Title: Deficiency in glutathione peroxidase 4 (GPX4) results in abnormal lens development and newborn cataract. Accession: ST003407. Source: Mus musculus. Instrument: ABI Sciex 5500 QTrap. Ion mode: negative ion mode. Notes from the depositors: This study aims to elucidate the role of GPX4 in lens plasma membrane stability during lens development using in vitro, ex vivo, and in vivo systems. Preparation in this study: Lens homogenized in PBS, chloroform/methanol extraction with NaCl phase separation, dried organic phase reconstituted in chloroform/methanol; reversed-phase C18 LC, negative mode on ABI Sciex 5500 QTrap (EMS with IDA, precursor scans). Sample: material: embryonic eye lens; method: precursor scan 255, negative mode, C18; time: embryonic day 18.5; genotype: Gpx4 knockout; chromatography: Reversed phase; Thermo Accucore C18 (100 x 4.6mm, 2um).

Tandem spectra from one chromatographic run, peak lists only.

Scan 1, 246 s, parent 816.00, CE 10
'172.06' '18' | '309.10' '21' | '312.30' '16' | '347.02' '26' | '396.00' '28' | '402.95' '35' | '413.00' '14' | '419.87' '21' | '426.05' '21' | '432.10' '16' | '435.88' '49' | '442.93' '30' | '444.01' '26' | '444.92' '42' | '453.14' '14' | '463.09' '14' | '465.16' '21' | '482.10' '16' | '507.88' '18' | '519.03' '14' | '519.89' '14' | '562.86' '18' | '571.91' '16' | '583.96' '16' | '591.93' '100' | '600.00' '16' | '609.80' '26' | '611.81' '25' | '635.91' '54' | '645.86' '18' | '651.94' '53' | '671.89' '19' | '695.87' '25' | '735.99' '47' | '795.83' '49' | '815.84' '96'

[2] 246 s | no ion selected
'302.00' '5' | '323.00' '12' | '340.00' '7' | '367.40' '8' | '378.85' '30' | '402.71' '4' | '419.30' '27' | '448.00' '5' | '469.00' '6' | '480.25' '19' | '491.00' '4' | '513.33' '9' | '530.33' '9' | '540.17' '100' | '560.75' '5' | '570.43' '6' | '633.25' '6' | '745.89' '5'

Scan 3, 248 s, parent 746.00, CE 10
'300.11' '17' | '333.08' '18' | '338.05' '59' | '358.96' '19' | '366.02' '26' | '381.98' '27' | '389.98' '44' | '392.85' '24' | '394.95' '20' | '401.00' '25' | '408.90' '24' | '428.91' '42' | '451.96' '43' | '457.93' '31' | '463.97' '25' | '472.96' '20' | '487.95' '48' | '493.92' '18' | '495.97' '19' | '497.93' '18' | '500.76' '17' | '510.85' '31' | '520.00' '23' | '541.95' '18' | '579.98' '22' | '581.93' '36' | '585.94' '45' | '596.93' '19' | '606.03' '18' | '645.90' '36' | '663.65' '20' | '665.89' '61' | '725.81' '23' | '725.99' '56' | '745.90' '100' | '746.27' '22'

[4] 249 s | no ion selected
'318.91' '19' | '340.23' '13' | '358.29' '20' | '434.25' '12' | '439.25' '5' | '444.33' '5' | '480.59' '25' | '491.30' '13' | '511.14' '10' | '540.40' '100'

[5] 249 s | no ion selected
'318.50' '7' | '335.00' '13' | '360.89' '27' | '382.25' '8' | '392.40' '3' | '422.40' '4' | '438.00' '5' | '443.33' '8' | '452.71' '16' | '467.16' '12' | '480.27' '32' | '532.00' '7' | '540.30' '100' | '593.33' '8'

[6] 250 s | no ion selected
'318.50' '26' | '323.67' '11' | '339.04' '50' | '347.50' '3' | '358.80' '10' | '387.25' '22' | '400.13' '9' | '405.35' '21' | '428.00' '19' | '438.85' '4' | '444.00' '10' | '452.69' '28' | '480.21' '54' | '488.88' '15' | '531.25' '6' | '540.39' '100' | '585.20' '3' | '593.25' '6' | '622.50' '13' | '690.00' '3'

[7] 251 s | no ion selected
'302.00' '5' | '333.00' '21' | '339.09' '17' | '347.15' '8' | '358.89' '9' | '362.69' '9' | '390.17' '12' | '418.50' '6' | '452.00' '13' | '480.42' '17' | '532.40' '4' | '540.51' '100' | '840.82' '18'

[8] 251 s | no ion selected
'302.17' '6' | '314.92' '6' | '319.12' '14' | '338.50' '8' | '358.36' '3' | '371.00' '10' | '389.83' '7' | '419.75' '6' | '445.31' '19' | '474.36' '3' | '480.16' '13' | '490.00' '6' | '512.00' '6' | '540.45' '100' | '574.40' '8' | '601.64' '3'

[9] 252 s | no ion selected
'304.29' '6' | '322.50' '5' | '355.50' '4' | '359.00' '6' | '444.70' '23' | '448.00' '3' | '465.25' '4' | '480.53' '7' | '540.37' '100'

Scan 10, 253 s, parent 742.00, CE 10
'299.02' '17' | '307.98' '16' | '363.00' '25' | '364.95' '19' | '377.88' '27' | '378.90' '15' | '382.97' '19' | '404.90' '39' | '413.96' '26' | '418.01' '23' | '426.96' '12' | '436.15' '25' | '455.83' '13' | '477.92' '15' | '484.94' '15' | '490.04' '25' | '495.91' '18' | '503.90' '19' | '532.94' '23' | '536.86' '18' | '537.90' '25' | '555.91' '32' | '557.96' '33' | '561.87' '24' | '573.86' '16' | '592.02' '15' | '597.92' '34' | '601.92' '30' | '621.93' '25' | '642.02' '14' | '662.02' '37' | '681.97' '57' | '701.88' '36' | '721.85' '50' | '741.89' '100' | '742.22' '46'

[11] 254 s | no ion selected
'319.00' '4' | '337.16' '8' | '344.00' '4' | '363.15' '5' | '418.50' '7' | '444.11' '17' | '452.00' '19' | '480.52' '14' | '540.42' '100' | '617.50' '6'

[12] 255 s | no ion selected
'301.29' '4' | '303.75' '12' | '342.90' '9' | '358.76' '17' | '364.69' '7' | '380.25' '7' | '398.75' '4' | '418.65' '14' | '444.06' '22' | '480.39' '21' | '490.50' '12' | '531.71' '3' | '540.45' '100' | '554.00' '4' | '616.00' '6' | '623.50' '8' | '643.69' '7'
